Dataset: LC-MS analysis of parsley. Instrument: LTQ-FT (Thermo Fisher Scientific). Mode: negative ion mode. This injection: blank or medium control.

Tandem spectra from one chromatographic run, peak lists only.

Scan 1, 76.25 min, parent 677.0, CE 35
676.6 15
668.7 9
659.1 100
658.1 23
640.9 21
639.6 23
633.4 21
630.7 56
619.6 20
616.1 20
614.8 15
613.3 19
609.2 10
601.0 27
597.6 36
591.6 25
579.2 7
574.4 29
567.1 5
545.2 30
521.4 8
507.4 7
479.0 5
475.3 5
423.3 17
355.2 8
346.5 17

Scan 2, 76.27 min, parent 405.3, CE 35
387.6 5
387.0 4
359.3 100
341.3 26

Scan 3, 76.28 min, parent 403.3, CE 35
395.3 5
394.6 7
386.6 2
385.7 6
385.1 21
375.8 9
374.7 3
369.3 3
357.2 96
341.3 4
339.4 100
325.5 2
316.4 3
265.1 3
263.2 3
243.5 2
223.3 3
215.2 2
160.9 5
136.8 2

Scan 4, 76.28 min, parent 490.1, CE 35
454.2 100
452.3 2
444.3 4
443.4 2

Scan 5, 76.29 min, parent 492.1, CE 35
456.3 100
455.4 29
454.2 42
446.4 3
445.5 8
255.4 3

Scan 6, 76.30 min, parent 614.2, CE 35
608.3 9
597.5 12
596.8 16
595.9 16
594.4 45
593.3 17
578.3 10
577.5 11
574.3 13
568.4 31
567.8 100
546.5 17
545.7 14
542.0 6
530.3 16
514.4 12
509.9 37
486.7 16
425.3 10
363.3 9
361.7 21
356.2 26

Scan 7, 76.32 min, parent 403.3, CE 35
388.4 3
387.5 5
385.3 27
367.1 8
359.3 3
357.2 100
341.3 5
339.4 88
318.1 3
205.1 3

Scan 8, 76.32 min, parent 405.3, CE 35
389.5 100
371.1 4
361.3 27
343.4 29
329.5 7
325.4 3
311.0 12
292.8 4

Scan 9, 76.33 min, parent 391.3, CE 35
375.4 3
374.3 4
373.2 9
361.1 2
357.6 2
348.0 3
345.2 100
337.2 7
329.6 3
327.3 19
318.0 3
305.1 3
294.9 3

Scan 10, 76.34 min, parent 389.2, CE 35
373.4 12
372.4 12
371.3 100
355.2 3
353.1 5
344.9 6
344.1 2
343.2 24
339.4 3
329.2 3
315.1 4
303.2 6
301.5 2
289.4 17
275.1 5
247.1 4
205.0 2
184.9 4

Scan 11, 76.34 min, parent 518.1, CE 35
502.4 6
500.6 8
499.3 3
482.3 100
481.6 14
480.4 4
474.8 7
474.0 5
473.0 4
471.7 4
455.4 15
454.2 9
446.1 4
295.0 2
171.2 7
169.1 9

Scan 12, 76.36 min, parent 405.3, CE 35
389.4 100
371.6 3
361.1 24
343.4 36
329.4 12
311.0 14
293.0 3

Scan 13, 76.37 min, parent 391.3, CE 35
387.3 2
373.3 19
347.3 5
345.2 100
337.3 5
327.4 18
241.2 2

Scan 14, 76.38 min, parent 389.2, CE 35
389.4 3
373.4 7
372.6 11
371.3 100
353.2 10
345.0 2
343.1 21
325.2 2
315.3 4
303.5 3
301.5 2
289.1 13
281.2 3
275.1 8
261.2 8
247.3 3
233.2 4
218.9 4
213.4 3
205.2 2
185.1 2
177.1 2
143.1 3

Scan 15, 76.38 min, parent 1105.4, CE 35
1105.2 46
1086.5 51
1066.0 60
1059.1 27
1037.9 29
1019.1 32
1017.1 17
916.9 100
726.6 19

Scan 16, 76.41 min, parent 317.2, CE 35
301.2 4
299.4 100
270.8 2

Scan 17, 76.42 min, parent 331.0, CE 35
315.4 4
313.3 100
311.0 4
291.2 7
285.1 14
269.0 3
235.1 3

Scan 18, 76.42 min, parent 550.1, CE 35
544.9 2
535.1 11
534.4 4
533.7 6
516.1 22
514.2 8
507.5 4
506.3 3
498.3 3
484.3 2
456.3 100
454.4 9
447.2 5
402.3 2
398.1 4
372.2 4
364.2 5
360.2 4
346.1 2
280.5 6
278.1 4
221.9 88
220.9 3
219.8 6
204.0 17
202.8 3
202.1 2

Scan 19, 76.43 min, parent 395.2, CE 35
377.6 3
377.0 5
351.2 4
349.0 6
337.3 2
335.2 4
333.5 2
331.0 100
327.1 3
264.9 2

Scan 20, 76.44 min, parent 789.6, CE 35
767.0 73
749.8 11
745.3 61
743.7 79
742.8 20
709.7 28
703.1 100
700.2 14
681.3 23
643.1 11
628.9 25
520.4 34
460.2 14
459.4 49
458.3 73
456.8 29
330.8 27

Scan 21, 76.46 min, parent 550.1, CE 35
533.4 6
532.3 7
520.2 3
514.4 24
506.3 3
505.2 3
504.2 10
503.2 3
477.7 2
454.2 100
386.0 2
291.1 2
219.9 58
201.9 8

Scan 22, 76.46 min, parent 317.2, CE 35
301.1 2
299.3 100

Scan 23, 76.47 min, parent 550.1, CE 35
535.2 5
534.5 12
526.9 5
516.3 42
514.3 12
512.4 3
508.3 9
507.6 7
505.7 15
490.1 4
489.2 6
459.6 4
456.2 74
454.1 6
329.6 3
237.1 6
221.9 100
220.9 8
219.8 9
213.2 3
203.8 7

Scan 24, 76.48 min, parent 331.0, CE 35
315.4 4
314.3 2
313.4 100
312.2 3
311.0 6
291.0 6
286.9 4
285.2 13
271.0 4
235.0 5

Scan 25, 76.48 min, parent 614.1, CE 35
614.0 15
597.6 7
596.3 44
587.1 8
584.1 5
578.3 7
576.1 55
570.2 53
567.9 100
550.2 6
546.5 5
541.2 54
539.2 20
538.3 7
509.4 8
441.4 9
357.9 19
316.9 39
283.1 10

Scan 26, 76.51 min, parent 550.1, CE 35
535.0 4
532.2 4
531.6 6
514.3 45
513.6 3
512.0 6
503.9 11
487.2 7
469.0 7
467.7 3
454.4 100
452.1 3
398.0 8
379.6 4
341.2 4
260.1 6
251.0 3
221.9 3
219.9 96
201.9 18
166.9 4

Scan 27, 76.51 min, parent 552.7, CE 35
535.3 3
534.1 8
517.2 10
516.3 25
514.4 6
508.3 11
507.1 5
506.1 22
491.4 6
485.2 4
460.2 5
457.2 22
456.2 100
455.4 5
454.3 4
405.2 3
343.7 3
230.8 4
223.8 2
221.9 83
220.9 5
219.8 11
203.9 22
176.0 3

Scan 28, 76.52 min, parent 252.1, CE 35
252.1 100
234.1 7
233.3 15
224.1 10
223.4 9
215.9 3
215.2 3
209.2 23
208.1 17
206.3 7
195.2 15
193.9 5
144.3 2

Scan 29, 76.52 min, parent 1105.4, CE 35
1096.3 71
1087.1 55
1057.5 10
1007.2 100
504.2 46

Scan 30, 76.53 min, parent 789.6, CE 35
789.8 10
782.8 11
774.8 9
771.8 41
771.1 49
761.0 52
752.9 51
751.3 94
743.1 100
737.2 18
731.5 11
716.7 10
708.4 18
705.1 8
642.7 19
592.0 10
539.2 6
535.0 8
533.6 19
515.3 30
459.2 29
458.4 13
457.6 30

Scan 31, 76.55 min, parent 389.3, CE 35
374.7 3
373.4 16
372.4 7
371.3 100
353.2 6
344.8 3
343.3 15
339.5 3
329.3 4
325.4 7
321.1 3
315.1 4
303.2 9
301.4 2
292.9 4
289.2 10
283.2 3
281.2 4
275.1 12
271.6 2
261.1 9
249.2 2
247.2 8
233.2 6
205.0 3
185.1 2
173.3 2

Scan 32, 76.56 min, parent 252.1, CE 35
252.2 100
233.7 18
223.2 8
217.0 9
210.1 3
209.3 9
208.3 44
207.2 3
206.1 20
195.4 3
183.9 2
96.9 11

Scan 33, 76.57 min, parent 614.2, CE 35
611.0 15
606.0 89
599.6 28
597.1 29
596.1 100
595.4 84
586.8 35
578.1 45
577.4 77
575.1 11
572.4 68
569.4 26
568.5 42
567.6 13
558.0 13
556.8 16
555.4 11
551.4 25
550.1 37
547.0 17
546.2 51
534.3 49
531.3 52
530.2 29
523.6 9
522.6 9
517.2 11
509.5 37
415.3 36
414.1 29
397.3 23

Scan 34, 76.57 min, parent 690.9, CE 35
687.1 49
681.4 30
673.0 100
671.1 9
654.6 7
646.0 6
644.5 35
636.1 38
630.7 31
626.7 27
623.5 11
620.6 14
560.5 16
555.1 21
509.2 22
505.1 8
461.2 63
440.3 23
436.4 18
418.4 10
330.5 68

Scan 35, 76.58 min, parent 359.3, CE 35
343.2 11
341.3 100

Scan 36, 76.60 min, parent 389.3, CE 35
373.3 10
372.3 11
371.3 100
361.1 3
345.1 4
343.1 19
329.5 4
325.3 3
303.4 4
289.3 5
287.2 3
275.1 9
269.3 2
261.3 7
243.1 3
233.1 2
213.3 2
185.3 3
129.0 2

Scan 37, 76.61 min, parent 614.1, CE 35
599.0 11
595.8 4
595.2 15
590.6 15
579.5 9
578.5 31
577.5 19
570.6 7
569.6 6
568.2 100
567.1 6
555.5 26
554.0 13
547.4 7
546.4 8
541.4 5
520.2 5
518.7 16
516.3 27
509.9 21
483.3 9
480.9 8
417.0 4
353.4 10

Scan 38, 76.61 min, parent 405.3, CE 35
389.0 11
388.0 6
378.3 3
360.9 3
360.3 100
359.3 13
342.4 16
310.9 21

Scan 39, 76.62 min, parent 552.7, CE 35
537.2 5
535.4 10
534.2 11
516.4 12
515.6 7
514.3 16
507.4 10
506.6 7
496.4 3
494.3 6
482.7 6
481.3 2
463.2 4
457.3 8
456.2 100
395.2 3
262.9 2
222.9 3
221.9 100
220.0 9
203.9 7
197.0 3
166.9 2

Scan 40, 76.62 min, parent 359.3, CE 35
343.3 6
341.3 100
325.3 3
315.3 3
313.1 4
